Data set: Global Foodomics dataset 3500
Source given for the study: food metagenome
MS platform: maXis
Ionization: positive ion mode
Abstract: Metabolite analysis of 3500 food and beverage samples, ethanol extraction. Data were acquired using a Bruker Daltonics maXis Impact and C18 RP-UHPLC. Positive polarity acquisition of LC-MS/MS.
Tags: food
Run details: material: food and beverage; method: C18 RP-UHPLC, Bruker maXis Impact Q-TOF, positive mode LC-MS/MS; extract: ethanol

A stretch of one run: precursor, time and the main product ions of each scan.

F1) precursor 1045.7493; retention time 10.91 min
	307.2634 | 100
	1045.7434 | 25
	308.2661 | 23
	263.2367 | 18
	133.0862 | 12
	245.2273 | 10
	877.4987 | 9
	309.2767 | 8
	177.1126 | 5
	89.0605 | 5
	195.1233 | 4
	264.2391 | 4
	878.5067 | 4
	283.1728 | 4
	325.2731 | 4
	592.3815 | 4
	311.2958 | 3
	239.1495 | 3
	166.0921 | 3
	109.1015 | 3
	1044.0502 | 3
	1043.3728 | 3
	1043.7108 | 2
	351.2878 | 2
	592.8854 | 2
	188.1039 | 2
	149.1330 | 2
	221.1402 | 2

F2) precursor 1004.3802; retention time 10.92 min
	307.2634 | 100
	1002.2219 | 58
	1001.7195 | 51
	1002.7220 | 42
	308.2661 | 26
	133.0870 | 15
	263.2371 | 15
	239.1494 | 9
	245.2270 | 9
	177.1134 | 8
	195.1231 | 8
	89.0610 | 7
	283.1764 | 7
	309.2751 | 6
	264.2401 | 4
	311.2938 | 3
	585.3995 | 3
	541.3726 | 3
	327.1985 | 3
	109.1019 | 3
	246.2312 | 3
	161.1331 | 3
	629.4246 | 2
	333.2775 | 2
	147.1190 | 2
	123.1173 | 2
	821.6097 | 2
	904.5369 | 2

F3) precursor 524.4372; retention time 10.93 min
	522.5989 | 100
	165.0911 | 59
	191.1410 | 32
	381.3350 | 5
	166.0926 | 4

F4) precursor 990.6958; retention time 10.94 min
	307.2631 | 100
	990.6858 | 27
	308.2664 | 21
	133.0865 | 15
	263.2364 | 14
	245.2286 | 8
	177.1128 | 8
	195.1226 | 6
	309.2747 | 6
	89.0609 | 6
	239.1499 | 6
	283.1774 | 5
	821.6092 | 4
	789.4394 | 4
	585.4001 | 4
	264.2404 | 3
	882.5306 | 3
	629.4236 | 3
	351.2873 | 3
	95.0865 | 3
	137.1323 | 2
	541.3721 | 2
	327.2032 | 2
	123.1170 | 2
	161.1338 | 2
	109.1027 | 2
	865.6307 | 2
	673.4467 | 2

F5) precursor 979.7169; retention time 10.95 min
	307.2635 | 100
	308.2673 | 26
	133.0861 | 18
	976.3442 | 17
	979.7084 | 16
	263.2374 | 14
	976.6764 | 12
	976.0099 | 11
	245.2249 | 8
	239.1486 | 7
	975.6757 | 7
	177.1123 | 7
	309.2713 | 6
	195.1230 | 6
	977.0125 | 6
	283.1761 | 5
	89.0611 | 5
	745.4199 | 5
	264.2403 | 4
	351.2913 | 3
	865.6352 | 3
	289.2518 | 3
	977.3455 | 3
	161.1318 | 3
	327.2034 | 2
	123.1156 | 2
	371.2280 | 2
	109.1009 | 2

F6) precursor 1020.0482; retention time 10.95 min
	307.2630 | 100
	308.2663 | 24
	263.2382 | 23
	1020.0362 | 15
	133.0864 | 12
	833.4692 | 10
	245.2264 | 10
	177.1122 | 6
	309.2767 | 6
	311.2925 | 6
	239.1494 | 5
	195.1229 | 5
	1017.2260 | 3
	264.2405 | 3
	351.2872 | 3
	834.4757 | 3
	570.3669 | 3
	89.0593 | 3
	283.1740 | 3
	877.4960 | 3
	188.1053 | 3
	657.3638 | 3
	123.1160 | 2
	163.1486 | 2
	289.2509 | 2
	281.2472 | 2
	325.2736 | 2
	210.1150 | 2

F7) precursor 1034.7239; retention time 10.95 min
	307.2634 | 100
	308.2669 | 22
	263.2378 | 15
	1034.7131 | 13
	133.0865 | 12
	245.2273 | 8
	309.2762 | 8
	177.1121 | 6
	195.1226 | 5
	89.0603 | 5
	239.1490 | 4
	283.1752 | 4
	289.2515 | 3
	264.2411 | 3
	175.1487 | 3
	109.1009 | 2
	333.2822 | 2
	351.2865 | 2
	283.2646 | 2
	821.6088 | 2

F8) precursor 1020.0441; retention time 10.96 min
	307.2638 | 100
	263.2369 | 21
	308.2668 | 20
	1020.0366 | 16
	133.0869 | 13
	245.2264 | 11
	833.4737 | 9
	311.2955 | 8
	177.1125 | 6
	309.2766 | 5
	239.1484 | 5
	195.1216 | 5
	89.0616 | 4
	834.4719 | 4
	264.2403 | 4
	283.1750 | 4
	95.0865 | 3
	149.1335 | 3
	570.3654 | 3
	351.2921 | 3
	657.3671 | 2
	1017.2241 | 2
	221.1379 | 2
	289.2554 | 2
	151.1001 | 2
	877.4967 | 2
	1016.7310 | 2
	188.1036 | 2

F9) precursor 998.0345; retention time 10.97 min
	307.2635 | 100
	263.2371 | 21
	308.2665 | 21
	133.0855 | 14
	245.2253 | 9
	789.4456 | 9
	195.1234 | 8
	177.1131 | 8
	239.1485 | 8
	283.1739 | 6
	309.2758 | 5
	89.0608 | 5
	327.2003 | 4
	995.6930 | 4
	264.2401 | 3
	95.0858 | 3
	790.4476 | 3
	548.3522 | 3
	351.2909 | 3
	281.2470 | 3
	175.1502 | 3
	833.4733 | 2
	865.6418 | 2
	151.0976 | 2
	149.1316 | 2
	325.2769 | 2
	123.1181 | 2
	147.1170 | 2

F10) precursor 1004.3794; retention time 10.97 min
	307.2634 | 100
	1002.2209 | 66
	1002.7216 | 48
	1001.7186 | 48
	308.2677 | 24
	263.2370 | 18
	133.0869 | 15
	245.2269 | 8
	239.1491 | 8
	177.1122 | 7
	195.1229 | 7
	89.0615 | 6
	283.1749 | 5
	309.2738 | 5
	264.2403 | 5
	311.2953 | 4
	585.4004 | 3
	289.2520 | 3
	327.2007 | 3
	109.1024 | 2
	149.1324 | 2
	790.4470 | 2
	865.6334 | 2
	351.2899 | 2
	123.1180 | 2
	629.4213 | 2
	816.4946 | 2
	789.4415 | 2

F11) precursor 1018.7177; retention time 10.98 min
	307.2635 | 100
	263.2364 | 25
	308.2660 | 21
	133.0858 | 12
	833.4749 | 11
	245.2263 | 10
	177.1129 | 6
	311.2935 | 6
	89.0608 | 6
	309.2767 | 6
	239.1502 | 6
	195.1246 | 5
	264.2398 | 4
	283.1767 | 4
	1016.7263 | 4
	834.4678 | 4
	351.2885 | 3
	570.3663 | 3
	877.5048 | 3
	188.1040 | 3
	166.0923 | 3
	149.1311 | 3
	1015.2341 | 3
	95.0871 | 2
	657.3686 | 2
	221.1398 | 2
	1015.7267 | 2
	165.1645 | 2

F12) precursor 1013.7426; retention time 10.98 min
	307.2637 | 100
	308.2663 | 21
	263.2372 | 19
	133.0863 | 18
	245.2276 | 10
	177.1125 | 8
	239.1497 | 8
	195.1230 | 7
	309.2761 | 5
	311.2954 | 5
	89.0597 | 5
	283.1745 | 4
	833.4747 | 4
	163.1472 | 3
	264.2401 | 3
	289.2541 | 3
	351.2879 | 3
	161.1332 | 3
	246.2293 | 3
	109.1031 | 3
	865.6436 | 2
	1010.7029 | 2
	821.6133 | 2
	151.0956 | 2
	1010.0245 | 2
	95.0861 | 2
	1012.2271 | 2
	149.1344 | 2

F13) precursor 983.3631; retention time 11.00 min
	307.2635 | 100
	980.7084 | 26
	308.2671 | 20
	981.2120 | 19
	133.0865 | 19
	980.2073 | 18
	263.2378 | 14
	981.7144 | 13
	979.7035 | 13
	245.2269 | 8
	177.1124 | 8
	239.1490 | 7
	195.1225 | 6
	283.1746 | 5
	89.0610 | 5
	309.2753 | 4
	882.5337 | 4
	821.6104 | 4
	585.3922 | 4
	883.0349 | 4
	865.6349 | 3
	629.4290 | 3
	264.2392 | 3
	123.1170 | 3
	165.1641 | 3
	281.2467 | 3
	135.1172 | 3
	351.2879 | 2

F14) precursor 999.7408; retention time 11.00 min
	307.2636 | 100
	308.2663 | 24
	263.2366 | 16
	133.0861 | 15
	789.4465 | 12
	245.2261 | 11
	177.1122 | 8
	195.1225 | 7
	239.1493 | 6
	309.2695 | 5
	283.1768 | 5
	89.0604 | 4
	548.3544 | 4
	790.4454 | 4
	109.1026 | 4
	123.1159 | 3
	246.2279 | 3
	264.2402 | 3
	179.1437 | 2
	629.4163 | 2
	585.3951 | 2
	424.3157 | 2
	175.1490 | 2
	151.1488 | 2
	95.0863 | 2
	613.3435 | 2
	147.1188 | 2
	151.0960 | 2

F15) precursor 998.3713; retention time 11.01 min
	307.2636 | 100
	308.2673 | 22
	263.2367 | 18
	133.0863 | 16
	245.2270 | 11
	789.4464 | 10
	195.1230 | 8
	239.1491 | 7
	283.1765 | 6
	177.1125 | 5
	89.0598 | 4
	548.3596 | 4
	264.2422 | 4
	351.2875 | 4
	309.2782 | 3
	995.3633 | 3
	833.4734 | 3
	790.4496 | 3
	289.2532 | 3
	995.6915 | 3
	246.2291 | 2
	816.4985 | 2
	109.1010 | 2
	585.3994 | 2
	135.1162 | 2
	147.1186 | 2
	165.1646 | 2
	149.1343 | 2

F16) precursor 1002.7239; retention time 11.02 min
	307.2635 | 100
	1002.7230 | 36
	308.2666 | 23
	263.2368 | 20
	133.0865 | 14
	789.4472 | 12
	245.2264 | 11
	177.1123 | 7
	195.1224 | 6
	309.2762 | 6
	239.1483 | 5
	283.1775 | 4
	790.4503 | 4
	264.2396 | 4
	89.0613 | 4
	163.1490 | 3
	351.2887 | 3
	548.3510 | 3
	95.0868 | 3
	311.2944 | 3
	833.4751 | 3
	585.4025 | 3
	865.6312 | 3
	109.1016 | 2
	97.1020 | 2
	548.8569 | 2
	179.1436 | 2
	525.2919 | 2

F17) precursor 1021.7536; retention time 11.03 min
	307.2639 | 100
	308.2679 | 22
	263.2362 | 22
	1020.0364 | 19
	133.0867 | 13
	833.4740 | 12
	1019.7031 | 11
	245.2271 | 10
	311.2958 | 8
	309.2747 | 7
	89.0609 | 6
	177.1123 | 6
	239.1504 | 5
	195.1212 | 4
	834.4728 | 4
	264.2416 | 4
	163.1486 | 4
	877.4948 | 3
	283.1760 | 3
	95.0876 | 3
	570.3694 | 3
	657.3654 | 3
	175.1490 | 3
	312.2996 | 3
	325.2765 | 2
	835.4806 | 2
	188.1028 | 2
	166.0906 | 2

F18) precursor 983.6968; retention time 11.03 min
	307.2633 | 100
	980.7090 | 25
	308.2679 | 22
	981.2137 | 20
	980.2062 | 20
	133.0862 | 17
	263.2367 | 16
	981.7174 | 15
	979.7019 | 12
	245.2253 | 8
	177.1136 | 8
	195.1228 | 7
	239.1489 | 7
	283.1750 | 6
	309.2755 | 6
	89.0611 | 5
	821.6113 | 4
	629.4233 | 4
	865.6364 | 4
	585.3994 | 3
	980.3456 | 3
	882.5347 | 3
	981.0120 | 3
	351.2925 | 3
	327.2014 | 3
	883.0356 | 3
	981.3416 | 2
	163.1465 | 2

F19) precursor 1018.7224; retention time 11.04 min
	307.2635 | 100
	308.2673 | 19
	263.2371 | 18
	133.0869 | 11
	245.2267 | 11
	833.4711 | 9
	309.2754 | 7
	239.1501 | 6
	177.1123 | 6
	311.2955 | 6
	283.1765 | 5
	195.1229 | 4
	89.0605 | 4
	834.4732 | 4
	264.2415 | 3
	570.3691 | 2
	1016.7309 | 2
	221.1386 | 2
	877.4979 | 2
	789.4441 | 2

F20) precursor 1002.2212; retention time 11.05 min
	307.2635 | 100
	1002.2198 | 44
	308.2662 | 23
	263.2368 | 19
	789.4454 | 13
	133.0866 | 12
	245.2271 | 10
	195.1229 | 7
	177.1118 | 7
	239.1482 | 7
	309.2758 | 6
	89.0612 | 5
	283.1772 | 5
	264.2405 | 4
	109.1013 | 4
	790.4473 | 4
	833.4675 | 4
	95.0866 | 3
	311.2947 | 3
	548.3546 | 3
	791.4517 | 3
	147.1164 | 2
	657.3694 | 2
	613.3411 | 2
	327.1992 | 2
	325.2764 | 2
	585.3944 | 2
	166.0900 | 2

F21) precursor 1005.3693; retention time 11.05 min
	307.2629 | 100
	1002.2192 | 67
	1002.7184 | 55
	1001.7185 | 51
	1005.3619 | 37
	1003.2217 | 32
	308.2658 | 22
	1003.7277 | 18
	263.2381 | 17
	133.0871 | 14
	245.2268 | 9
	239.1496 | 8
	177.1120 | 8
	195.1236 | 7
	283.1742 | 5
	309.2747 | 5
	585.3942 | 4
	89.0608 | 3
	629.4280 | 3
	541.3672 | 3
	311.2926 | 3
	289.2542 | 3
	264.2388 | 3
	109.1018 | 3
	821.6155 | 3
	147.1160 | 3
	151.0968 | 3
	559.3400 | 3

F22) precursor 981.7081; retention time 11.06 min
	307.2635 | 100
	980.2053 | 28
	979.7032 | 25
	308.2659 | 23
	263.2368 | 16
	981.7117 | 16
	133.0858 | 16
	177.1119 | 8
	195.1234 | 8
	245.2264 | 7
	239.1474 | 7
	309.2755 | 6
	89.0609 | 5
	351.2909 | 5
	283.1734 | 5
	327.2029 | 4
	629.4255 | 3
	821.6182 | 3
	264.2397 | 3
	95.0873 | 3
	745.4183 | 3
	123.1177 | 3
	882.5334 | 3
	585.3984 | 2
	281.2485 | 2
	333.2778 | 2
	246.2304 | 2
	673.4442 | 2

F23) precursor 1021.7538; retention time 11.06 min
	307.2628 | 100
	308.2664 | 24
	1020.0371 | 22
	263.2362 | 18
	133.0862 | 11
	833.4697 | 11
	245.2276 | 11
	1019.6975 | 10
	311.2930 | 10
	309.2748 | 6
	177.1119 | 5
	834.4766 | 5
	570.3670 | 4
	239.1479 | 4
	264.2388 | 4
	195.1230 | 4
	325.2736 | 4
	283.1737 | 3
	877.5018 | 3
	89.0614 | 3
	166.0899 | 3
	123.1168 | 3
	351.2879 | 3
	95.0883 | 2
	312.2966 | 2
	149.1307 | 2
	144.0771 | 2
	281.2480 | 2

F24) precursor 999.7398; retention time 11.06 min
	307.2632 | 100
	308.2666 | 22
	263.2366 | 20
	133.0864 | 15
	245.2257 | 11
	789.4444 | 9
	239.1497 | 7
	177.1131 | 6
	195.1231 | 6
	309.2746 | 5
	264.2414 | 5
	283.1764 | 5
	790.4491 | 4
	89.0611 | 4
	548.3520 | 4
	585.3933 | 3
	149.1328 | 3
	246.2315 | 3
	833.4761 | 2
	165.1650 | 2
	166.0897 | 2
	135.1161 | 2
	151.1485 | 2
	541.3674 | 2

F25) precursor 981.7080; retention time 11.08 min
	307.2634 | 100
	980.2066 | 30
	979.7035 | 23
	308.2670 | 22
	981.7128 | 15
	263.2382 | 13
	133.0865 | 13
	177.1120 | 7
	245.2278 | 7
	239.1484 | 7
	89.0608 | 5
	309.2760 | 5
	283.1762 | 5
	195.1229 | 4
	821.6149 | 4
	95.0871 | 3
	289.2518 | 3
	109.1024 | 3
	745.4238 | 3
	865.6400 | 3
	264.2412 | 2
	161.1320 | 2
	882.5413 | 2
	585.3950 | 2
	327.2025 | 2
	541.3707 | 2

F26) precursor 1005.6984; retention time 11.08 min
	307.2631 | 100
	1002.2217 | 70
	1002.7231 | 51
	1001.7205 | 30
	1005.6931 | 28
	1003.2230 | 24
	308.2674 | 19
	1003.7309 | 17
	263.2370 | 16
	133.0850 | 15
	195.1232 | 8
	239.1507 | 8
	283.1744 | 6
	245.2268 | 6
	177.1114 | 6
	309.2760 | 6
	89.0598 | 5
	264.2401 | 3
	541.3723 | 3
	147.1161 | 3
	629.4225 | 3
	816.4926 | 2
	865.6342 | 2
	351.2902 | 2
	123.1162 | 2
	585.3956 | 2
	289.2545 | 2
	559.3412 | 2

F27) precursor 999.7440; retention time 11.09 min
	307.2639 | 100
	308.2672 | 21
	263.2369 | 17
	133.0863 | 13
	789.4442 | 11
	245.2274 | 11
	177.1129 | 9
	239.1480 | 9
	195.1234 | 7
	309.2746 | 5
	264.2401 | 5
	283.1761 | 5
	585.3961 | 4
	89.0615 | 4
	327.1992 | 3
	790.4478 | 3
	833.4749 | 3
	548.3555 | 3
	351.2865 | 3
	221.1373 | 3
	123.1166 | 2
	613.3414 | 2
	166.0881 | 2
	996.0257 | 2
	109.1024 | 2
	175.1478 | 2
	193.1596 | 2
	816.4937 | 2

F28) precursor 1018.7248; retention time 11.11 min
	307.2636 | 100
	308.2672 | 25
	263.2364 | 21
	245.2257 | 12
	133.0857 | 12
	833.4728 | 11
	311.2962 | 9
	177.1115 | 7
	309.2771 | 7
	239.1503 | 6
	195.1224 | 6
	264.2407 | 5
	570.3665 | 4
	283.1762 | 4
	834.4630 | 4
	1015.7264 | 4
	877.4980 | 4
	89.0607 | 3
	351.2881 | 3
	109.1026 | 3
	312.2985 | 3
	570.8691 | 3
	1016.7321 | 3
	1014.7051 | 3
	325.2731 | 3
	95.0876 | 3
	188.1035 | 2
	175.1488 | 2

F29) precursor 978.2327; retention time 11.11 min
	307.2634 | 100
	976.0085 | 26
	976.3462 | 22
	308.2670 | 20
	263.2372 | 15
	133.0863 | 14
	976.6786 | 13
	975.6750 | 12
	245.2266 | 10
	177.1124 | 6
	195.1226 | 6
	309.2728 | 6
	89.0607 | 6
	745.4170 | 5
	283.1765 | 5
	239.1484 | 5
	821.6105 | 4
	264.2424 | 4
	351.2937 | 3
	629.4215 | 3
	865.6389 | 3
	95.0860 | 3
	289.2509 | 2
	163.1468 | 2
	327.2000 | 2
	789.4457 | 2
	866.6455 | 2
	746.4204 | 2

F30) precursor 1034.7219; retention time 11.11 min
	307.2631 | 100
	308.2669 | 18
	1034.7120 | 18
	263.2372 | 16
	245.2265 | 11
	133.0863 | 9
	177.1127 | 7
	239.1490 | 5
	89.0608 | 5
	309.2781 | 5
	289.2528 | 4
	195.1215 | 4
	264.2393 | 4
	283.1774 | 3
	311.2953 | 3
	95.0878 | 3
	351.2875 | 3
	123.1177 | 3
	877.4952 | 3
	175.1485 | 3
	1031.7385 | 3
	246.2347 | 2
	327.2007 | 2
	333.2752 | 2
	121.1030 | 2
	163.1494 | 2
	134.0887 | 2

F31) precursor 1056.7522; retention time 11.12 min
	307.2637 | 100
	308.2673 | 24
	263.2374 | 14
	133.0865 | 13
	309.2744 | 7
	177.1120 | 6
	245.2253 | 6
	89.0610 | 4
	327.1989 | 4
	351.2899 | 4
	1056.7560 | 4
	1054.7186 | 4
	123.1178 | 3
	311.2935 | 3
	195.1239 | 3
	239.1484 | 3
	283.1749 | 3
	1053.7296 | 3
	147.1179 | 3
	283.2614 | 3
	333.2808 | 2
	95.0877 | 2
	161.1342 | 2

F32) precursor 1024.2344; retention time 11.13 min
	307.2637 | 100
	1024.2322 | 55
	308.2664 | 21
	263.2372 | 17
	311.2952 | 14
	1020.7054 | 12
	133.0858 | 12
	833.4703 | 11
	1020.3712 | 11
	245.2278 | 9
	309.2744 | 7
	1020.0405 | 7
	1021.0382 | 6
	834.4720 | 5
	177.1134 | 4
	570.3668 | 3
	264.2397 | 3
	283.1775 | 3
	166.0902 | 3
	877.4929 | 3
	188.1038 | 3
	312.2984 | 3
	570.8672 | 3
	1021.3740 | 3
	95.0870 | 3
	123.1163 | 3
	351.2875 | 2
	239.1483 | 2

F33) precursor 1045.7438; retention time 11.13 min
	307.2633 | 100
	1045.7443 | 37
	308.2670 | 21
	263.2383 | 17
	133.0864 | 13
	877.4959 | 11
	245.2260 | 10
	309.2738 | 7
	177.1128 | 6
	1043.7198 | 6
	89.0607 | 5
	188.1031 | 4
	283.1751 | 4
	878.5025 | 4
	592.3833 | 4
	311.2938 | 3
	1044.0555 | 3
	239.1504 | 3
	592.8804 | 3
	1043.3854 | 3
	95.0865 | 3
	144.0776 | 3
	351.2879 | 3
	1043.0438 | 3
	325.2713 | 3
	264.2426 | 3
	195.1224 | 3
	948.5736 | 2

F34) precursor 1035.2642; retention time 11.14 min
	307.2635 | 100
	308.2683 | 23
	263.2371 | 17
	133.0864 | 13
	245.2271 | 8
	177.1111 | 6
	1033.7402 | 5
	309.2787 | 5
	283.1764 | 5
	89.0597 | 4
	195.1256 | 4
	239.1486 | 4
	289.2568 | 3
	264.2375 | 3
	311.2937 | 3
	123.1175 | 2
	327.2081 | 2
	147.1173 | 2
	1033.2275 | 2
	97.1020 | 2
	151.0984 | 2

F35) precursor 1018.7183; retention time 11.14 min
	307.2635 | 100
	263.2372 | 24
	308.2677 | 20
	833.4725 | 13
	133.0871 | 12
	311.2952 | 11
	245.2265 | 10
	309.2771 | 8
	1016.7311 | 6
	239.1486 | 5
	195.1230 | 5
	177.1119 | 5
	283.1750 | 5
	877.4928 | 4
	834.4762 | 3
	264.2398 | 3
	1015.7178 | 3
	570.3685 | 3
	89.0602 | 3
	333.2845 | 3
	701.3900 | 3
	95.0865 | 3
	1015.2337 | 3
	144.0769 | 2
	325.2723 | 2
	166.0911 | 2
	175.1478 | 2
	246.2319 | 2

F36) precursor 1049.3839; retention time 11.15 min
	307.2638 | 100
	1046.2467 | 70
	1046.7471 | 58
	1045.7434 | 48
	1047.2512 | 34
	308.2671 | 25
	1047.7566 | 24
	263.2383 | 17
	1049.3881 | 16
	133.0868 | 15
	245.2267 | 9
	177.1124 | 8
	309.2751 | 8
	239.1500 | 5
	283.1745 | 5
	195.1210 | 5
	264.2409 | 4
	289.2531 | 4
	311.2935 | 4
	351.2914 | 3
	89.0622 | 3
	333.2820 | 3
	765.9969 | 3
	327.2026 | 2
	283.2615 | 2
	905.6210 | 2
	151.1491 | 2
	949.0771 | 2

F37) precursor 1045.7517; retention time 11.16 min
	307.2635 | 100
	1045.7441 | 38
	308.2672 | 23
	263.2364 | 23
	133.0866 | 10
	245.2264 | 10
	877.4983 | 9
	1043.7212 | 7
	177.1128 | 7
	1043.3800 | 6
	592.3800 | 6
	264.2402 | 6
	309.2741 | 5
	878.4984 | 5
	325.2722 | 4
	283.1748 | 4
	311.2956 | 4
	239.1500 | 4
	1044.0507 | 4
	195.1231 | 4
	351.2897 | 4
	1043.0507 | 3
	89.0606 | 3
	161.1335 | 3
	246.2322 | 3
	95.0870 | 3
	701.3923 | 2
	144.0768 | 2

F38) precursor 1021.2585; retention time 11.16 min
	307.2630 | 100
	308.2658 | 25
	263.2370 | 22
	1019.6992 | 16
	133.0862 | 12
	833.4736 | 12
	245.2264 | 12
	311.2930 | 9
	309.2756 | 9
	177.1125 | 7
	834.4762 | 6
	239.1492 | 5
	195.1212 | 5
	570.3669 | 4
	89.0612 | 4
	264.2407 | 4
	877.4966 | 3
	283.1755 | 3
	289.2502 | 3
	1017.7283 | 3
	123.1174 | 3
	166.0899 | 3
	137.1333 | 3
	570.8714 | 3
	312.2963 | 3
	161.1339 | 3
	351.2881 | 3
	743.4849 | 2

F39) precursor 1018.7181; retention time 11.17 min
	307.2634 | 100
	308.2664 | 19
	263.2368 | 18
	833.4747 | 11
	133.0870 | 10
	245.2268 | 10
	311.2949 | 9
	309.2758 | 6
	177.1109 | 6
	239.1509 | 4
	264.2392 | 4
	570.3691 | 4
	1016.7228 | 4
	834.4766 | 4
	89.0615 | 4
	195.1230 | 4
	283.1761 | 3
	289.2532 | 3
	351.2870 | 2
	151.1486 | 2
	877.5083 | 2
	109.1015 | 2
	865.6329 | 2
	147.1177 | 2
	585.3961 | 2
	701.3856 | 2

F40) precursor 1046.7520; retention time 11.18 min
	307.2635 | 100
	1046.7469 | 34
	308.2665 | 21
	263.2372 | 18
	133.0864 | 12
	245.2261 | 11
	877.4962 | 8
	309.2780 | 7
	177.1129 | 6
	878.5084 | 5
	89.0609 | 5
	311.2953 | 4
	592.3799 | 4
	1043.7185 | 4
	1043.3816 | 4
	325.2749 | 4
	283.1755 | 4
	264.2398 | 3
	1043.0518 | 3
	188.1028 | 3
	592.8771 | 3
	1044.7188 | 3
	1044.0565 | 3
	289.2522 | 3
	97.1023 | 3
	246.2290 | 3
	163.1483 | 3
	239.1497 | 3

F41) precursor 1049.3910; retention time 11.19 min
	307.2629 | 100
	1046.2452 | 69
	1046.7449 | 55
	1045.7429 | 50
	1047.2482 | 31
	308.2671 | 27
	1047.7490 | 21
	1049.3868 | 14
	133.0859 | 14
	263.2357 | 12
	177.1133 | 7
	245.2268 | 7
	309.2760 | 6
	195.1228 | 6
	311.2939 | 4
	283.1758 | 4
	89.0599 | 4
	264.2409 | 4
	239.1488 | 4
	283.2658 | 3
	123.1172 | 3
	351.2837 | 3
	161.1334 | 3
	289.2495 | 2
	333.2821 | 2
	137.1328 | 2
	371.2299 | 2
	948.5654 | 2

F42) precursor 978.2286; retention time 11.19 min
	307.2634 | 100
	976.3469 | 26
	976.0112 | 26
	308.2673 | 25
	975.6726 | 17
	976.6773 | 16
	263.2376 | 16
	133.0862 | 13
	245.2268 | 11
	745.4204 | 7
	239.1489 | 6
	177.1113 | 6
	283.1742 | 6
	195.1228 | 5
	309.2727 | 5
	89.0614 | 5
	821.6083 | 4
	264.2398 | 4
	289.2520 | 3
	327.2002 | 3
	866.6469 | 3
	109.1010 | 3
	585.3923 | 3
	865.6367 | 3
	95.0868 | 3
	161.1323 | 2
	333.2753 | 2
	629.4222 | 2

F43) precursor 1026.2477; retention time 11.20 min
	307.2629 | 100
	1024.2323 | 96
	1023.7300 | 78
	1024.7345 | 75
	1026.2460 | 28
	308.2682 | 25
	311.2955 | 15
	263.2368 | 15
	133.0856 | 14
	309.2767 | 11
	245.2248 | 9
	239.1467 | 5
	195.1238 | 4
	177.1100 | 4
	264.2372 | 4
	89.0610 | 4
	833.4688 | 4
	312.2979 | 3
	657.3698 | 3
	834.4760 | 3
	123.1153 | 3
	151.0975 | 3
	289.2545 | 3
	1023.2423 | 3
	283.1772 | 3
	327.2043 | 3
	743.9824 | 2
	135.1147 | 2

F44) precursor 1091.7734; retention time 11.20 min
	307.2631 | 100
	1091.7798 | 21
	308.2675 | 20
	133.0870 | 13
	309.2773 | 12
	263.2362 | 11
	177.1133 | 8
	245.2256 | 7
	1090.2678 | 7
	1088.0728 | 6
	1087.7488 | 5
	89.0607 | 5
	1089.7661 | 5
	283.1752 | 5
	239.1465 | 4
	333.2773 | 4
	1088.7616 | 3
	195.1225 | 3
	109.1005 | 3
	1088.4175 | 3
	327.2057 | 3
	311.2897 | 2
	1089.0773 | 2
	147.1142 | 2
	95.0862 | 2
	310.2766 | 2
	281.2483 | 2
	325.2746 | 2

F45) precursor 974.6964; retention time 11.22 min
	307.2641 | 100
	308.2670 | 23
	263.2368 | 17
	133.0867 | 15
	245.2277 | 10
	177.1114 | 8
	745.4175 | 6
	239.1481 | 5
	195.1232 | 5
	309.2756 | 5
	865.6422 | 5
	327.2009 | 5
	789.4468 | 4
	821.6092 | 4
	89.0605 | 4
	822.6143 | 4
	283.1742 | 3
	311.2958 | 3
	866.6373 | 3
	585.4012 | 3
	163.1487 | 3
	909.6599 | 3
	123.1165 | 2
	175.1460 | 2
	971.7089 | 2
	746.4245 | 2
	264.2443 | 2

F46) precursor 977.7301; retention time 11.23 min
	307.2632 | 100
	976.0109 | 28
	308.2672 | 22
	975.6771 | 17
	263.2379 | 16
	133.0868 | 14
	745.4194 | 8
	245.2267 | 7
	239.1496 | 6
	177.1122 | 6
	195.1230 | 5
	283.1758 | 5
	309.2753 | 5
	821.6107 | 5
	865.6340 | 4
	89.0604 | 4
	246.2293 | 3
	629.4153 | 3
	585.3992 | 3
	264.2405 | 3
	351.2871 | 3
	746.4194 | 3
	789.4463 | 3
	866.6373 | 3
	109.1028 | 2
	137.1325 | 2
	163.1505 | 2
	161.1337 | 2

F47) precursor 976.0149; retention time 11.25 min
	307.2628 | 100
	976.0096 | 32
	308.2668 | 24
	263.2376 | 18
	133.0859 | 15
	245.2264 | 10
	745.4196 | 8
	177.1125 | 8
	239.1481 | 6
	309.2744 | 5
	195.1235 | 5
	283.1726 | 5
	89.0606 | 4
	865.6373 | 4
	327.2010 | 4
	789.4454 | 4
	629.4255 | 3
	866.6376 | 3
	109.1016 | 3
	821.6134 | 3
	746.4285 | 3
	264.2382 | 3
	123.1151 | 3
	151.1470 | 3
	351.2870 | 3
	289.2538 | 2
	585.3938 | 2
	325.2786 | 2

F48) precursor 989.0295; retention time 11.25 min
	307.2627 | 100
	308.2671 | 22
	133.0859 | 14
	263.2376 | 13
	245.2267 | 9
	177.1129 | 8
	195.1246 | 7
	89.0612 | 7
	239.1486 | 6
	309.2735 | 5
	629.4260 | 5
	283.1767 | 5
	821.6094 | 4
	882.5303 | 4
	789.4458 | 4
	264.2388 | 4
	585.4025 | 3
	371.2264 | 3
	95.0871 | 3
	135.1151 | 3
	175.1476 | 3
	883.0361 | 3
	149.1324 | 3
	865.6380 | 2
	123.1170 | 2
	883.5350 | 2
	137.1330 | 2
	327.2031 | 2

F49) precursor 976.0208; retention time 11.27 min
	307.2639 | 100
	308.2680 | 26
	976.0112 | 23
	263.2382 | 16
	133.0862 | 15
	245.2286 | 9
	745.4138 | 7
	177.1115 | 7
	89.0611 | 7
	239.1490 | 5
	283.1756 | 5
	865.6389 | 5
	309.2723 | 5
	821.6167 | 4
	195.1223 | 4
	264.2415 | 4
	746.4254 | 4
	909.6713 | 4
	789.4454 | 3
	866.6356 | 3
	327.1985 | 3
	135.1172 | 3
	81.0713 | 3
	179.1445 | 2
	163.1478 | 2
	822.6101 | 2
	289.2461 | 2
	585.3949 | 2

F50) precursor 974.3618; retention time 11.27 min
	307.2638 | 100
	308.2665 | 22
	263.2378 | 16
	133.0866 | 14
	177.1131 | 8
	89.0608 | 8
	245.2266 | 7
	283.1756 | 6
	745.4232 | 6
	239.1505 | 5
	865.6396 | 5
	309.2747 | 5
	195.1237 | 4
	327.1989 | 4
	821.6137 | 3
	909.6586 | 3
	95.0864 | 3
	822.6157 | 3
	109.0985 | 3
	866.6429 | 2
	221.1411 | 2
	179.1809 | 2
	746.4289 | 2
	972.7029 | 2
	351.2907 | 2
	585.4002 | 2
	333.2776 | 2
	629.4322 | 2

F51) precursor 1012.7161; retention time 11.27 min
	307.2635 | 100
	263.2364 | 22
	308.2668 | 22
	133.0853 | 12
	239.1488 | 11
	177.1104 | 10
	195.1217 | 9
	311.2948 | 8
	309.2717 | 8
	245.2281 | 7
	1010.0312 | 7
	89.0612 | 7
	1010.3624 | 7
	1010.6998 | 5
	1009.6973 | 4
	264.2392 | 4
	351.2935 | 4
	283.1733 | 4
	305.2514 | 3
	327.1981 | 3
	246.2280 | 3
	109.1006 | 3
	289.2489 | 3
	865.6315 | 3
	123.1154 | 3
	95.0851 | 3
	657.3690 | 2
	97.1025 | 2
